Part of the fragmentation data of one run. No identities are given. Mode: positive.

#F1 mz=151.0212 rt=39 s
Product m/z | 129.026 | 128.020 | 111.010 | 110.008 | 100.022 | 97.987 | 96.991 | 88.990 | 87.990 | 86.992 | 84.956 | 83.014 | 82.014 | 81.076 | 70.978 | 69.985 | 68.981 | 67.019 | 66.019
I(rel) | 4 | 21 | 7 | 49 | 6 | 3 | 9 | 4 | 3 | 20 | 3 | 4 | 28 | 4 | 10 | 7 | 100 | 4 | 22

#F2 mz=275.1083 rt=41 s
Product m/z | 198.946 | 114.073 | 113.070 | 112.086 | 99.053 | 96.064 | 95.059 | 91.057 | 85.028 | 83.060
I(rel) | 4 | 4 | 100 | 13 | 5 | 5 | 39 | 6 | 6 | 4

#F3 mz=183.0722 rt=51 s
Product m/z | 148.044 | 136.077 | 129.047 | 123.040 | 119.053 | 111.042 | 99.042 | 95.050 | 91.056 | 87.043 | 85.029 | 83.050 | 81.036 | 73.029 | 71.050 | 69.034
I(rel) | 6 | 9 | 6 | 11 | 7 | 13 | 10 | 9 | 7 | 11 | 30 | 37 | 5 | 9 | 12 | 100

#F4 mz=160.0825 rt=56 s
Product m/z | 142.059 | 99.099 | 98.097 | 86.058 | 70.065
I(rel) | 6 | 14 | 100 | 5 | 11

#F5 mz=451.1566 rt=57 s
Product m/z | 218.177 | 206.080 | 177.055 | 166.047 | 154.170 | 145.110 | 145.030 | 114.072 | 113.071 | 95.058 | 86.095
I(rel) | 5 | 4 | 21 | 7 | 5 | 6 | 5 | 4 | 100 | 14 | 5

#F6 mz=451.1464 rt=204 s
Product m/z | 339.170 | 321.091 | 178.059 | 177.054 | 155.077 | 149.086 | 114.072 | 113.071 | 95.061 | 68.046
I(rel) | 3 | 3 | 3 | 18 | 3 | 4 | 10 | 100 | 15 | 3

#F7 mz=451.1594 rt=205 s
Product m/z | 321.094 | 298.117 | 177.055 | 123.050 | 114.077 | 113.070 | 95.060
I(rel) | 2 | 3 | 11 | 2 | 8 | 100 | 12

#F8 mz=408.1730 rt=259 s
Product m/z | 207.107 | 169.090 | 152.076 | 151.076 | 133.065 | 123.080 | 109.062 | 105.068 | 103.032 | 95.084 | 81.074
I(rel) | 5 | 4 | 12 | 100 | 5 | 20 | 5 | 23 | 5 | 10 | 6

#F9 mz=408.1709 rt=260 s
Product m/z | 371.160 | 197.064 | 152.076 | 151.075 | 135.137 | 133.104 | 133.064 | 123.080 | 105.069 | 95.085 | 79.053
I(rel) | 5 | 5 | 10 | 100 | 6 | 9 | 13 | 27 | 17 | 7 | 6

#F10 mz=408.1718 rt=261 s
Product m/z | 392.195 | 322.100 | 295.104 | 169.084 | 152.077 | 151.077 | 145.098 | 133.068 | 123.141 | 123.079 | 121.076 | 105.069 | 84.054
I(rel) | 5 | 6 | 6 | 7 | 10 | 100 | 5 | 19 | 5 | 15 | 5 | 28 | 5

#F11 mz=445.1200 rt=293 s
Product m/z | 201.943 | 178.094 | 178.061 | 177.055 | 145.027 | 134.036 | 113.023
I(rel) | 4 | 10 | 15 | 100 | 10 | 4 | 3

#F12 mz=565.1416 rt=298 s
Product m/z | 565.144 | 548.149 | 547.142 | 530.140 | 529.137 | 512.125 | 511.127 | 500.120 | 499.173 | 499.123 | 493.111 | 482.125 | 481.115 | 475.135 | 469.115 | 457.106 | 451.098 | 446.108 | 445.113 | 439.104 | 433.092 | 428.104 | 427.102 | 421.091 | 415.110 | 410.106 | 409.091 | 397.089 | 393.089 | 391.091 | 380.078 | 379.086 | 355.086 | 337.069 | 325.072 | 295.064
I(rel) | 17 | 21 | 52 | 30 | 91 | 37 | 79 | 24 | 28 | 49 | 33 | 20 | 32 | 20 | 32 | 58 | 24 | 19 | 53 | 16 | 17 | 28 | 100 | 15 | 19 | 24 | 85 | 26 | 12 | 21 | 13 | 55 | 18 | 19 | 33 | 13

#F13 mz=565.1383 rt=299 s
Product m/z | 548.151 | 547.144 | 530.133 | 529.133 | 512.156 | 512.118 | 511.121 | 500.124 | 499.124 | 493.106 | 482.112 | 481.121 | 475.104 | 470.121 | 469.110 | 457.109 | 451.092 | 446.171 | 446.114 | 445.112 | 439.098 | 433.096 | 429.104 | 428.098 | 427.104 | 415.096 | 410.093 | 409.092 | 397.098 | 391.090 | 380.081 | 379.080 | 355.077 | 337.071 | 325.071 | 307.063
I(rel) | 20 | 74 | 25 | 88 | 22 | 24 | 99 | 27 | 40 | 34 | 13 | 34 | 13 | 12 | 45 | 32 | 29 | 11 | 12 | 54 | 18 | 19 | 13 | 27 | 100 | 13 | 18 | 92 | 17 | 15 | 11 | 46 | 15 | 12 | 20 | 12

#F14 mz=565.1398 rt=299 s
Product m/z | 548.166 | 547.148 | 530.200 | 530.138 | 529.135 | 512.130 | 511.126 | 500.127 | 499.122 | 493.115 | 481.112 | 475.106 | 470.109 | 469.113 | 463.090 | 458.120 | 457.112 | 451.103 | 446.115 | 445.111 | 439.100 | 433.078 | 428.105 | 427.104 | 421.093 | 415.103 | 411.097 | 410.091 | 409.093 | 397.088 | 391.079 | 379.077 | 355.082 | 337.068 | 325.072 | 307.061
I(rel) | 18 | 68 | 12 | 27 | 85 | 29 | 83 | 27 | 46 | 33 | 43 | 19 | 19 | 51 | 11 | 17 | 31 | 23 | 13 | 50 | 22 | 11 | 40 | 100 | 20 | 23 | 14 | 22 | 98 | 34 | 16 | 43 | 21 | 26 | 19 | 16

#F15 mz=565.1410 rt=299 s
Product m/z | 565.139 | 548.139 | 547.145 | 530.140 | 529.133 | 512.123 | 511.125 | 500.137 | 499.121 | 493.115 | 481.115 | 475.116 | 470.116 | 469.117 | 458.121 | 457.113 | 451.103 | 446.110 | 445.110 | 439.103 | 433.102 | 428.109 | 427.298 | 427.101 | 415.107 | 410.092 | 409.094 | 397.095 | 391.085 | 379.085 | 355.128 | 355.073 | 349.073 | 337.071 | 325.074 | 295.055
I(rel) | 21 | 18 | 50 | 24 | 95 | 32 | 85 | 16 | 36 | 26 | 28 | 17 | 19 | 35 | 12 | 54 | 19 | 18 | 48 | 18 | 10 | 23 | 9 | 100 | 18 | 29 | 95 | 38 | 18 | 51 | 10 | 19 | 12 | 11 | 23 | 9

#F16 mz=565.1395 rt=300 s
Product m/z | 548.149 | 547.145 | 530.135 | 529.132 | 513.132 | 512.122 | 511.122 | 500.125 | 499.124 | 494.122 | 493.117 | 482.114 | 481.116 | 475.107 | 470.107 | 469.112 | 458.145 | 457.106 | 451.100 | 446.120 | 445.115 | 439.099 | 433.089 | 428.103 | 427.101 | 421.094 | 415.095 | 410.096 | 409.094 | 397.089 | 391.078 | 379.079 | 355.086 | 349.081 | 325.074 | 295.058
I(rel) | 20 | 61 | 23 | 70 | 7 | 20 | 78 | 16 | 32 | 7 | 29 | 12 | 31 | 15 | 8 | 41 | 8 | 44 | 18 | 14 | 44 | 17 | 9 | 22 | 100 | 13 | 16 | 23 | 79 | 29 | 18 | 37 | 18 | 8 | 12 | 7

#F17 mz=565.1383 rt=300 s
Product m/z | 548.156 | 547.141 | 530.129 | 529.146 | 513.133 | 512.134 | 511.125 | 500.124 | 499.120 | 494.180 | 493.112 | 482.108 | 481.113 | 475.109 | 470.103 | 469.110 | 458.114 | 457.110 | 451.104 | 446.115 | 445.113 | 439.099 | 433.096 | 428.104 | 427.101 | 421.078 | 415.104 | 410.099 | 409.095 | 397.094 | 391.078 | 380.083 | 379.077 | 355.076 | 337.071 | 325.069
I(rel) | 15 | 37 | 19 | 55 | 6 | 14 | 61 | 9 | 44 | 6 | 24 | 8 | 25 | 14 | 9 | 21 | 10 | 29 | 13 | 13 | 24 | 14 | 8 | 30 | 100 | 9 | 13 | 21 | 87 | 26 | 26 | 8 | 39 | 11 | 15 | 17

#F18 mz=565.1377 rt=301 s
Product m/z | 548.151 | 547.143 | 530.134 | 529.138 | 512.125 | 511.123 | 500.128 | 499.124 | 494.124 | 493.111 | 482.126 | 481.113 | 475.119 | 470.121 | 469.109 | 458.113 | 457.107 | 451.104 | 446.112 | 445.106 | 439.110 | 433.098 | 429.107 | 428.108 | 427.104 | 421.092 | 415.101 | 410.095 | 409.090 | 403.070 | 397.088 | 391.077 | 379.077 | 355.079 | 337.069 | 325.063
I(rel) | 13 | 41 | 20 | 65 | 20 | 76 | 9 | 48 | 12 | 31 | 12 | 39 | 13 | 9 | 29 | 8 | 37 | 14 | 9 | 28 | 11 | 15 | 8 | 17 | 100 | 10 | 13 | 27 | 80 | 8 | 28 | 19 | 38 | 14 | 9 | 17

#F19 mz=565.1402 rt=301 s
Product m/z | 548.172 | 548.147 | 547.145 | 530.141 | 529.135 | 512.129 | 511.125 | 500.126 | 499.120 | 494.122 | 493.117 | 482.113 | 481.107 | 475.115 | 470.113 | 469.109 | 463.103 | 458.103 | 457.109 | 451.090 | 446.106 | 445.113 | 439.106 | 428.113 | 427.105 | 421.091 | 415.097 | 410.090 | 409.089 | 397.092 | 391.087 | 379.083 | 355.086 | 337.074 | 326.076 | 325.070
I(rel) | 8 | 10 | 46 | 29 | 66 | 22 | 62 | 13 | 47 | 9 | 28 | 11 | 29 | 17 | 8 | 27 | 9 | 8 | 32 | 12 | 8 | 35 | 15 | 23 | 100 | 10 | 10 | 25 | 87 | 24 | 16 | 32 | 15 | 10 | 7 | 17

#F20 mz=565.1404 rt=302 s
Product m/z | 548.145 | 547.141 | 530.140 | 529.133 | 512.134 | 511.123 | 500.143 | 499.127 | 494.117 | 493.113 | 482.107 | 481.115 | 475.118 | 469.110 | 457.109 | 451.102 | 446.124 | 445.106 | 439.101 | 433.093 | 429.107 | 428.191 | 428.104 | 427.104 | 415.105 | 411.096 | 410.095 | 409.093 | 397.091 | 392.083 | 391.082 | 380.087 | 379.078 | 355.089 | 337.071 | 325.072
I(rel) | 17 | 65 | 31 | 75 | 26 | 88 | 9 | 34 | 8 | 16 | 12 | 28 | 17 | 24 | 22 | 12 | 10 | 29 | 12 | 10 | 7 | 10 | 29 | 100 | 12 | 8 | 23 | 87 | 25 | 11 | 19 | 9 | 39 | 19 | 15 | 25

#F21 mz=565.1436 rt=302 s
Product m/z | 565.152 | 548.150 | 547.235 | 547.151 | 530.130 | 529.129 | 512.116 | 511.123 | 500.121 | 499.120 | 493.109 | 482.113 | 481.112 | 476.110 | 475.127 | 469.110 | 457.111 | 451.094 | 446.102 | 445.111 | 439.121 | 433.097 | 428.105 | 427.100 | 421.092 | 415.093 | 410.088 | 409.092 | 397.097 | 391.079 | 380.083 | 379.079 | 355.078 | 349.074 | 337.076 | 325.078
I(rel) | 23 | 18 | 13 | 26 | 17 | 60 | 19 | 65 | 16 | 39 | 28 | 9 | 25 | 7 | 12 | 18 | 24 | 10 | 9 | 20 | 9 | 13 | 30 | 81 | 7 | 14 | 19 | 100 | 17 | 13 | 7 | 36 | 8 | 10 | 9 | 15

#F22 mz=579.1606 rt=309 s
Product m/z | 562.189 | 561.162 | 544.155 | 543.158 | 526.131 | 525.207 | 525.133 | 513.148 | 507.130 | 496.152 | 495.134 | 483.130 | 466.118 | 465.174 | 465.115 | 460.161 | 459.128 | 442.128 | 441.122 | 429.157 | 429.103 | 424.101 | 423.113 | 418.148 | 417.153 | 411.110 | 405.098 | 393.095 | 375.087 | 369.102 | 364.078 | 363.152 | 363.087 | 339.085 | 321.082 | 309.101
I(rel) | 9 | 17 | 11 | 29 | 10 | 9 | 18 | 11 | 14 | 11 | 9 | 14 | 11 | 7 | 16 | 7 | 22 | 14 | 100 | 10 | 7 | 12 | 33 | 7 | 6 | 18 | 23 | 33 | 7 | 8 | 6 | 9 | 17 | 25 | 11 | 14

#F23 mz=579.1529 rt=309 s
Product m/z | 562.145 | 561.168 | 544.157 | 543.146 | 526.127 | 525.144 | 507.129 | 496.126 | 495.136 | 489.107 | 484.121 | 483.123 | 466.165 | 466.120 | 465.110 | 460.199 | 459.129 | 443.132 | 442.124 | 441.117 | 424.136 | 423.097 | 412.105 | 411.108 | 406.097 | 405.095 | 393.100 | 375.080 | 364.098 | 363.170 | 363.084 | 340.086 | 339.086 | 321.073 | 309.076 | 279.098
I(rel) | 8 | 10 | 13 | 32 | 7 | 32 | 9 | 9 | 17 | 9 | 12 | 14 | 12 | 9 | 14 | 7 | 41 | 14 | 26 | 100 | 8 | 25 | 11 | 20 | 7 | 26 | 20 | 8 | 9 | 7 | 31 | 8 | 25 | 10 | 15 | 7

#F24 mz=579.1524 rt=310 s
Product m/z | 562.152 | 561.156 | 544.153 | 543.170 | 526.135 | 525.133 | 508.129 | 507.228 | 507.151 | 495.124 | 483.128 | 466.199 | 465.120 | 460.121 | 459.131 | 447.110 | 442.121 | 441.120 | 429.096 | 423.109 | 417.146 | 411.116 | 405.092 | 394.086 | 393.162 | 393.100 | 387.085 | 364.089 | 363.090 | 361.058 | 340.078 | 339.086 | 321.075 | 309.078 | 291.062 | 279.109
I(rel) | 9 | 15 | 11 | 27 | 8 | 11 | 10 | 6 | 10 | 20 | 11 | 6 | 21 | 11 | 24 | 6 | 22 | 100 | 8 | 26 | 6 | 29 | 12 | 13 | 8 | 20 | 7 | 10 | 15 | 7 | 7 | 17 | 10 | 16 | 11 | 6

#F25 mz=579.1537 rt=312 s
Product m/z | 562.162 | 561.166 | 544.159 | 543.142 | 526.151 | 525.135 | 513.135 | 508.125 | 507.136 | 495.125 | 483.136 | 471.131 | 466.114 | 465.118 | 460.111 | 459.119 | 443.114 | 442.127 | 441.114 | 429.105 | 425.110 | 423.109 | 411.102 | 406.106 | 405.097 | 393.096 | 375.080 | 363.088 | 345.068 | 340.084 | 339.085 | 321.072 | 310.073 | 309.078 | 291.061 | 279.065
I(rel) | 9 | 10 | 8 | 28 | 7 | 27 | 13 | 14 | 13 | 13 | 19 | 7 | 7 | 33 | 10 | 35 | 7 | 25 | 100 | 10 | 8 | 28 | 25 | 7 | 32 | 26 | 10 | 27 | 7 | 7 | 34 | 12 | 7 | 17 | 12 | 7

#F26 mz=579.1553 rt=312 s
Product m/z | 561.150 | 544.159 | 543.143 | 526.135 | 525.134 | 513.136 | 508.121 | 507.127 | 496.137 | 495.132 | 484.126 | 483.126 | 466.120 | 465.125 | 460.134 | 459.133 | 442.122 | 441.116 | 429.096 | 424.103 | 423.107 | 417.151 | 412.111 | 411.107 | 406.101 | 405.104 | 394.095 | 393.095 | 387.082 | 364.090 | 363.088 | 339.083 | 333.075 | 321.074 | 309.072 | 291.063
I(rel) | 20 | 14 | 28 | 9 | 21 | 9 | 15 | 26 | 6 | 27 | 11 | 25 | 6 | 27 | 8 | 35 | 33 | 100 | 6 | 8 | 33 | 7 | 16 | 28 | 6 | 20 | 10 | 38 | 16 | 9 | 34 | 29 | 9 | 13 | 15 | 11

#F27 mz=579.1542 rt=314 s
Product m/z | 562.169 | 561.156 | 544.181 | 543.148 | 526.147 | 525.143 | 513.144 | 508.120 | 507.122 | 495.129 | 489.111 | 484.123 | 483.135 | 465.120 | 460.135 | 459.132 | 442.121 | 441.115 | 429.111 | 424.109 | 423.103 | 412.104 | 411.105 | 405.100 | 394.094 | 393.099 | 387.087 | 375.085 | 364.086 | 363.085 | 340.104 | 339.085 | 333.075 | 321.072 | 309.070 | 291.066
I(rel) | 6 | 17 | 10 | 37 | 6 | 23 | 8 | 9 | 17 | 17 | 8 | 7 | 22 | 20 | 11 | 30 | 26 | 100 | 7 | 11 | 38 | 9 | 27 | 30 | 9 | 31 | 7 | 9 | 8 | 33 | 8 | 33 | 8 | 14 | 18 | 7

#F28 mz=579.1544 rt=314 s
Product m/z | 561.158 | 544.149 | 543.148 | 526.139 | 525.135 | 513.140 | 508.134 | 507.185 | 507.122 | 496.136 | 495.132 | 483.184 | 483.122 | 465.113 | 459.129 | 442.120 | 441.119 | 429.113 | 424.114 | 423.104 | 417.146 | 412.115 | 411.106 | 406.108 | 405.096 | 394.096 | 393.093 | 387.090 | 375.126 | 375.083 | 364.084 | 363.089 | 339.085 | 321.074 | 309.075 | 291.068
I(rel) | 14 | 9 | 22 | 5 | 29 | 8 | 7 | 9 | 15 | 5 | 17 | 6 | 16 | 22 | 27 | 24 | 100 | 4 | 8 | 34 | 6 | 5 | 18 | 5 | 16 | 6 | 26 | 6 | 4 | 11 | 7 | 32 | 26 | 14 | 12 | 5

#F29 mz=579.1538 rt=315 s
Product m/z | 562.155 | 561.162 | 544.163 | 543.151 | 526.149 | 525.139 | 513.144 | 508.136 | 507.191 | 507.125 | 496.136 | 495.126 | 483.124 | 466.120 | 465.116 | 460.135 | 459.125 | 442.209 | 442.119 | 441.117 | 424.113 | 423.102 | 412.103 | 411.105 | 405.095 | 394.107 | 393.100 | 387.085 | 375.081 | 364.082 | 363.091 | 340.089 | 339.087 | 321.077 | 309.076 | 291.059
I(rel) | 6 | 18 | 10 | 26 | 7 | 28 | 7 | 8 | 10 | 24 | 6 | 24 | 18 | 8 | 29 | 11 | 38 | 6 | 32 | 100 | 8 | 32 | 9 | 28 | 19 | 6 | 28 | 7 | 7 | 7 | 30 | 5 | 28 | 10 | 17 | 6

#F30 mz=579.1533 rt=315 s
Product m/z | 561.162 | 544.160 | 543.153 | 526.146 | 525.141 | 513.141 | 508.123 | 507.125 | 495.129 | 484.128 | 483.133 | 465.117 | 460.130 | 459.128 | 447.111 | 443.124 | 442.120 | 441.116 | 429.111 | 424.106 | 423.107 | 412.110 | 411.104 | 406.102 | 405.095 | 394.103 | 393.092 | 387.087 | 375.089 | 364.084 | 363.082 | 339.089 | 322.083 | 321.080 | 309.074 | 291.067
I(rel) | 14 | 9 | 29 | 14 | 27 | 7 | 6 | 16 | 21 | 7 | 18 | 26 | 9 | 41 | 8 | 7 | 31 | 100 | 7 | 10 | 30 | 8 | 25 | 7 | 18 | 7 | 33 | 8 | 7 | 7 | 30 | 25 | 7 | 14 | 16 | 8

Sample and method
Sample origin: Eremophila flabellata
Acquired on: micrOTOF-Q II
Run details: phylogenetic clade: h12; setting: eremean; material: leaf extract
Study: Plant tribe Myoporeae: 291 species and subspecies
